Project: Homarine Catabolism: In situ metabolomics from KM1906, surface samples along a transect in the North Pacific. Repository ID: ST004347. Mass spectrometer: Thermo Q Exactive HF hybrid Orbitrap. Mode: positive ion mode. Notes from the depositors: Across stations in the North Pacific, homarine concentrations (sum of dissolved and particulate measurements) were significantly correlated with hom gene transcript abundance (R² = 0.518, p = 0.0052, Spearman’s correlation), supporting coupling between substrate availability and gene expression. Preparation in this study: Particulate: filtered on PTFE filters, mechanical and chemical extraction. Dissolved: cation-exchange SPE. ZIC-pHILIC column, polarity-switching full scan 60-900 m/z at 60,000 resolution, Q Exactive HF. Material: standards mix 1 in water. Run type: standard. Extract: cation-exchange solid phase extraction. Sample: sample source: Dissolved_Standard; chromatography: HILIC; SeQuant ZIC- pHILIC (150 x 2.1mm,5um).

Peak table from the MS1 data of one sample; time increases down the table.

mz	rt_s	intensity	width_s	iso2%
120.973	648	2.7e4	39	-
222.023	648	2.7e4	6	-
133.134	648	2.2e4	6	-
202.180	648	2.0e4	21	-
330.086	648	3.4e4	12	-
78.956	648	3.1e4	48	-
113.071	648	1.7e4	16	-
140.959	649	5.5e4	47	-
290.064	649	4.6e4	19	-
268.250	649	2.9e4	14	-
162.985	649	2.5e4	47	-
174.012	650	3.8e4	9	-
298.097	650	3.4e4	52	-
258.033	650	2.9e4	11	-
273.127	650	2.8e4	21	-
199.054	650	2.5e4	13	-
123.067	650	2.0e4	36	-
124.051	650	1.8e4	9	-
216.095	651	7.6e4	11	-
160.023	651	2.7e4	17	-
216.022	652	8.5e4	9	-
91.059	652	6.5e4	5	-
253.023	652	3.2e4	9	-
84.058	652	2.7e4	11	-
134.019	653	1.1e5	9	-
154.048	653	7.2e4	11	-
139.050	653	2.7e4	26	-
94.047	653	2.6e4	11	-
281.994	653	2.5e4	7	-
85.051	653	2.0e4	10	-
217.089	654	6.0e4	91	-
492.325	654	3.6e4	9	-
240.033	654	3.4e4	12	-
267.089	655	3.2e4	5	-
111.069	657	9.2e4	11	-
210.043	657	5.2e4	14	-
320.041	657	4.8e4	22	-
326.020	657	3.7e4	6	-
321.037	657	3.3e4	5	-
493.135	658	1.1e5	13	-
382.046	658	7.1e4	8	-
340.036	658	4.7e4	14	-
503.179	658	4.2e4	9	-
132.472	658	3.8e4	5	-
69.045	658	3.1e4	28	-
483.120	658	6.9e4	16	-
112.087	658	5.9e4	31	-
407.147	658	4.6e4	5	-
115.051	658	4.1e4	18	-
198.975	659	3.9e4	5	-
228.196	660	8.1e4	295	-
247.103	660	6.4e4	21	-
77.039	660	4.2e4	28	-
382.058	661	6.2e4	9	-
234.054	661	6.1e4	16	-
82.053	661	5.3e4	30	-
332.147	661	5.3e4	13	-
108.056	661	5.1e4	33	-
138.066	661	5.0e4	12	-
131.082	661	4.7e4	15	-
335.102	661	4.5e4	12	-
87.080	661	3.8e4	7	-
231.094	662	1.1e5	15	-
462.044	662	9.6e4	15	-
575.155	662	9.0e4	15	-
385.165	662	6.0e4	13	-
221.079	662	5.3e4	12	-
88.051	662	5.2e4	40	-
441.184	662	4.8e4	13	-
244.068	662	3.9e4	5	-
115.095	662	3.8e4	40	-
131.683	663	7.6e4	18	-
227.258	663	7.4e4	15	-
111.056	664	1.0e5	38	-
519.224	664	9.2e4	12	-
563.188	664	8.1e4	16	-
88.113	664	6.3e4	21	-
202.071	664	4.7e4	10	-
125.000	665	7.6e4	15	-
284.107	665	6.6e4	11	-
479.151	665	6.3e4	12	-
299.055	665	5.3e4	21	-
543.131	665	4.8e4	13	-
206.140	665	4.4e4	14	-
123.977	665	4.1e4	13	-
221.019	666	1.1e5	14	-
461.138	666	1.0e5	11	-
623.226	666	7.4e4	13	-
124.043	666	5.5e4	22	-
245.083	666	5.5e4	12	-
439.157	666	4.5e4	6	-
579.263	666	9.3e4	12	-
244.075	666	8.7e4	16	-
201.117	666	8.4e4	20	-
368.112	666	7.9e4	14	-
98.985	666	7.7e4	12	-
215.102	666	7.1e4	15	-
257.153	666	3.9e4	15	-
180.087	666	3.4e4	10	-
328.091	667	1.1e5	13	-
515.214	667	6.4e4	7	-
60.058	667	6.4e4	26	-
228.232	667	5.1e4	35	-
134.084	667	4.9e4	18	-
184.170	667	3.8e4	12	-
531.192	668	9.0e4	13	-
112.076	668	3.0e4	52	-
222.086	669	1.1e5	16	-
302.074	669	1.0e5	21	-
547.238	669	8.7e4	11	-
645.209	669	7.1e4	14	-
161.092	669	6.9e4	9	-
227.103	669	3.0e4	7	-
328.081	670	5.4e4	7	-
130.086	670	3.9e4	10	-
337.091	671	5.1e4	12	-
105.043	671	4.8e4	9	-
91.030	671	4.4e4	49	-
182.165	671	4.2e4	6	-
158.165	671	4.1e4	5	-
491.180	671	3.7e4	7	-
230.248	671	3.2e4	9	-
390.094	672	6.7e4	18	-
216.095	672	5.7e4	12	-
454.068	673	4.9e4	10	-
384.066	673	3.2e4	8	-
124.045	674	1.9e4	8	-
161.129	675	1.1e5	25	-
200.041	675	3.0e4	15	-
137.082	675	2.8e4	15	-
109.102	675	1.7e4	9	-
424.264	675	5.1e4	15	-
234.918	675	1.8e4	9	-
198.043	676	4.4e4	14	-
166.065	676	2.7e4	23	-
186.953	676	2.4e4	14	-
84.057	676	2.4e4	15	-
294.952	677	6.8e4	20	-
167.093	677	2.4e4	14	-
85.052	677	2.4e4	12	-
60.082	677	2.2e4	8	-
162.951	678	7.8e4	13	-
174.982	678	6.2e4	21	-
196.964	678	5.5e4	11	-
225.054	678	4.1e4	19	-
186.012	678	3.8e4	13	-
176.093	678	3.2e4	41	-
332.081	678	2.5e4	7	-
208.935	678	2.2e4	14	-
239.032	678	2.2e4	7	-
97.005	679	5.9e4	18	-
142.048	679	3.9e4	13	-
129.077	679	3.9e4	35	-
354.099	679	3.2e4	27	-
391.961	679	2.9e4	10	-
274.942	679	2.7e4	9	-
296.924	679	2.5e4	5	-
161.009	679	2.4e4	15	-
318.065	679	1.8e4	6	-
273.127	680	3.5e4	49	-
230.085	680	3.0e4	6	-
413.052	680	2.7e4	10	-
129.066	680	2.6e4	21	-
171.138	680	2.4e4	16	-
295.004	680	2.2e4	9	-
152.032	681	7.9e4	16	-
219.024	681	7.6e4	16	-
241.006	681	2.9e4	15	-
162.076	681	2.6e4	26	-
294.026	681	2.3e4	12	-
356.990	681	2.3e4	5	-
186.186	681	2.0e4	8	-
218.946	682	6.6e4	16	-
213.022	682	5.3e4	12	-
217.005	682	2.9e4	20	-
150.027	682	2.6e4	13	-
85.077	682	2.4e4	7	-
139.027	683	6.6e4	31	-
463.058	683	3.7e4	13	-
241.060	683	2.3e4	5	-
157.029	684	2.6e4	26	-
295.060	684	2.5e4	9	-
182.027	684	2.5e4	7	-
183.161	684	1.9e4	20	-
185.033	685	7.6e4	16	-
323.094	685	2.6e4	8	-
122.007	685	2.5e4	33	-
492.324	685	2.5e4	15	-
148.074	686	8.8e4	20	-
149.081	686	8.0e4	17	-
132.054	686	4.5e4	16	-
233.020	686	2.7e4	13	-
353.936	686	2.7e4	22	-
227.257	686	2.7e4	6	-
331.061	686	2.5e4	14	-
253.061	686	2.4e4	20	-
159.065	686	2.0e4	7	-
85.048	686	9.0e4	16	-
300.885	686	2.5e4	20	-
73.066	686	2.1e4	20	-
535.111	686	1.9e4	5	-
217.017	687	3.4e4	16	-
211.038	687	2.4e4	14	-
123.067	687	2.3e4	13	-
233.975	687	2.3e4	13	-
192.999	687	2.2e4	8	-
213.160	687	2.1e4	31	-
536.166	687	1.9e4	6	-
136.062	688	7.1e4	13	-
521.096	688	5.5e4	10	-
245.996	688	5.1e4	12	-
499.114	688	4.9e4	6	-
216.095	688	4.9e4	30	-
70.029	688	2.8e4	17	-
199.054	688	2.4e4	12	-
146.093	688	2.1e4	7	-
180.045	689	9.4e4	56	-
211.993	689	6.1e4	13	-
171.017	689	6.0e4	17	-
60.058	689	4.6e4	6	-
191.015	689	4.4e4	17	-
139.098	689	4.2e4	22	-
203.956	689	3.5e4	25	-
252.027	689	3.1e4	16	-
211.000	689	2.9e4	15	-
117.103	689	2.4e4	10	-
467.020	689	2.4e4	10	-
323.974	689	1.8e4	5	-
311.996	690	1.1e5	17	-
224.014	690	8.9e4	16	-
199.007	690	5.3e4	19	-
126.037	690	4.4e4	12	-
95.086	690	2.7e4	28	-
210.197	690	2.1e4	13	-
267.951	690	1.7e4	5	-
116.035	691	9.8e4	17	-
173.043	691	8.1e4	15	-
313.993	691	7.7e4	19	-
689.150	691	7.0e4	14	-
122.024	691	6.6e4	19	-
140.082	691	5.2e4	19	-
163.098	691	4.3e4	14	-
396.916	691	3.7e4	18	-
267.978	691	3.3e4	16	-
383.025	691	3.0e4	9	-
212.034	691	2.8e4	22	-
287.996	691	2.4e4	15	-
358.202	691	2.1e4	5	-
121.076	691	1.9e4	12	-
223.977	692	7.3e4	75	-
169.026	692	5.3e4	18	-
270.969	692	3.1e4	13	-
93.041	692	2.9e4	49	-
67.042	692	2.3e4	23	-
711.132	692	1.9e4	9	-
158.071	692	1.9e4	14	-
178.028	692	1.9e4	14	-
205.985	692	1.7e4	12	-
107.061	693	1.1e5	18	-
389.042	693	8.2e4	17	-
315.992	693	4.7e4	15	-
266.971	693	3.3e4	19	-
310.011	693	2.9e4	9	-
74.024	693	2.7e4	16	-
181.061	693	1.9e4	10	-
284.295	693	1.6e4	11	-
170.033	694	8.8e4	16	-
475.178	694	5.6e4	13	-
577.197	694	4.5e4	17	-
501.033	694	2.5e4	18	-
69.045	694	2.1e4	13	-
141.139	694	2.0e4	18	-
548.091	694	1.9e4	5	-
89.108	695	9.5e4	102	-
264.976	695	8.7e4	18	-
709.177	695	5.9e4	11	-
519.142	695	5.4e4	13	-
247.003	695	3.6e4	17	-
140.021	695	2.9e4	52	-
473.113	695	1.9e4	9	-
534.097	696	7.0e4	15	-
101.108	696	4.4e4	10	-
265.012	696	1.9e4	12	-
344.062	696	1.8e4	15	-
127.039	696	9.2e4	16	-
240.143	696	3.9e4	30	-
289.092	696	3.6e4	13	-
471.070	696	3.6e4	16	-
98.985	696	3.0e4	16	-
231.040	696	2.0e4	9	-
382.130	696	1.9e4	8	-
707.222	697	7.7e4	11	-
256.264	697	4.8e4	16	-
247.017	697	4.3e4	16	-
449.088	697	4.2e4	19	-
421.063	697	4.0e4	11	-
77.039	697	3.3e4	20	-
150.019	697	3.0e4	18	-
208.128	697	2.8e4	20	-
556.079	697	2.6e4	8	-
137.082	697	2.4e4	10	-
325.113	698	9.1e4	15	-
85.029	698	6.2e4	14	-
343.124	698	5.9e4	15	-
554.124	698	5.9e4	14	-
180.087	698	4.8e4	21	-
422.097	698	3.9e4	14	-
368.113	698	3.4e4	16	-
226.053	698	3.3e4	13	-
163.060	698	2.9e4	13	-
391.961	698	2.1e4	10	-
198.185	698	1.9e4	27	-
533.146	699	7.9e4	13	-
191.164	699	2.6e4	15	-
171.138	699	2.4e4	5	-
356.989	699	2.3e4	13	-
66.035	699	2.2e4	8	-
317.972	699	2.0e4	9	-
388.181	700	1.1e5	16	-
192.022	700	6.2e4	15	-
143.154	700	3.0e4	62	-
527.187	700	2.7e4	9	-
193.002	700	2.6e4	15	-
315.159	700	2.5e4	12	-
379.131	700	2.5e4	5	-
337.076	700	1.9e4	10	-
387.075	700	1.9e4	6	-
97.029	701	9.0e4	16	-
145.050	701	9.0e4	13	-
106.075	701	8.7e4	17	-
105.068	701	7.3e4	9	-
446.187	701	6.2e4	14	-
169.041	701	4.7e4	13	-
492.131	701	4.4e4	9	-
348.107	701	3.3e4	9	-
126.053	701	2.4e4	11	-
230.248	701	2.4e4	33	-
340.268	701	2.3e4	8	-
142.123	701	2.3e4	14	-
548.112	701	2.2e4	5	-
271.107	702	5.4e4	12	-
105.045	702	4.2e4	22	-
536.166	702	3.2e4	7	-
443.083	702	2.4e4	9	-
117.103	702	2.2e4	28	-
68.050	703	1.0e5	15	-
252.000	703	7.6e4	14	-
699.179	703	5.8e4	8	-
382.083	703	4.3e4	18	-
96.056	703	3.7e4	14	-
355.369	703	3.6e4	30	-
354.099	703	2.9e4	50	-
227.982	703	2.5e4	13	-
84.057	703	2.0e4	18	-
195.122	703	1.9e4	25	-
146.980	704	1.0e5	135	-
448.166	704	9.2e4	14	-
105.068	704	7.7e4	8	-
524.099	704	7.7e4	10	-
82.066	704	7.4e4	16	-
379.044	704	4.0e4	11	-
288.044	704	3.8e4	18	-
127.087	704	3.4e4	15	-
151.017	704	3.2e4	21	-
401.027	704	2.5e4	8	-
116.002	704	2.3e4	24	-
554.170	704	2.3e4	8	-
213.078	704	2.2e4	6	-
157.074	704	2.2e4	28	-
253.034	704	2.0e4	9	-
534.142	704	1.9e4	8	-
204.054	704	1.8e4	10	-
159.157	704	1.8e4	9	-
399.109	705	7.5e4	15	-
182.048	705	4.0e4	17	-
268.250	705	4.0e4	62	-
245.983	705	3.5e4	15	-
169.044	705	3.1e4	11	-
199.054	705	3.0e4	27	-
70.038	705	2.9e4	16	-
79.042	705	2.6e4	7	-
124.050	705	2.6e4	7	-
103.796	705	2.6e4	10	-
379.090	706	1.0e5	10	-
172.097	706	7.4e4	15	-
293.135	706	6.5e4	12	-
126.022	706	6.0e4	12	-
117.066	706	3.5e4	18	-
273.087	706	3.4e4	9	-
441.045	706	2.9e4	5	-
269.043	706	2.9e4	17	-
183.161	706	2.3e4	13	-
108.056	706	1.9e4	13	-
105.034	706	1.8e4	22	-
290.081	706	6.9e4	8	-
172.999	706	4.4e4	19	-
418.156	706	3.5e4	9	-
492.324	706	2.8e4	22	-
178.123	706	2.1e4	10	-
485.976	706	2.0e4	7	-
